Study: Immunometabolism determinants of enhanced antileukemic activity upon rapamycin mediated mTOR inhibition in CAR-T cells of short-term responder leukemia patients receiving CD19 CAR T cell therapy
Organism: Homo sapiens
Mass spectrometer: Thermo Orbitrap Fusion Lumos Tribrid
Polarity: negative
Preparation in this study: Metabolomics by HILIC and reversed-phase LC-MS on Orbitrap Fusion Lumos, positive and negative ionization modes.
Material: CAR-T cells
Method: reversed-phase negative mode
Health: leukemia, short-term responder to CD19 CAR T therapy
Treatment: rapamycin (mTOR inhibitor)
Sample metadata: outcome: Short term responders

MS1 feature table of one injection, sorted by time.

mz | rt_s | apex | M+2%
605.027 | 962 | 2.8e5 | -
591.048 | 962 | 2.6e5 | -
747.044 | 962 | 2.5e5 | -
761.024 | 962 | 2.3e5 | -
625.050 | 962 | 2.3e5 | -
223.020 | 962 | 4.1e5 | -
185.003 | 962 | 2.2e5 | -
319.039 | 962 | 2.1e5 | -
188.998 | 963 | 4.7e5 | -
317.023 | 963 | 2.7e5 | -
209.004 | 964 | 7.3e5 | -
221.004 | 964 | 3.5e5 | -
313.239 | 964 | 2.8e5 | -
224.997 | 964 | 2.6e5 | -
523.040 | 964 | 2.6e5 | -
587.036 | 964 | 2.4e5 | -
645.020 | 964 | 2.3e5 | -
305.023 | 964 | 5.7e5 | -
439.380 | 964 | 2.6e5 | -
341.022 | 964 | 2.1e5 | -
392.981 | 964 | 2.0e5 | -
525.037 | 965 | 2.7e5 | -
649.032 | 965 | 2.2e5 | -
205.009 | 965 | 4.1e5 | -
675.046 | 965 | 2.5e5 | -
182.985 | 965 | 2.1e5 | -
551.033 | 966 | 6.6e5 | -
159.007 | 966 | 3.8e5 | -
697.012 | 966 | 3.3e5 | -
571.041 | 966 | 2.7e5 | -
545.043 | 966 | 2.4e5 | -
287.032 | 966 | 2.4e5 | -
339.026 | 966 | 2.0e5 | -
693.036 | 966 | 3.3e5 | -
201.077 | 966 | 2.1e5 | -
204.989 | 967 | 3.7e5 | -
306.983 | 967 | 3.1e5 | -
609.018 | 967 | 2.5e5 | -
226.995 | 968 | 6.9e5 | -
701.023 | 968 | 3.1e5 | -
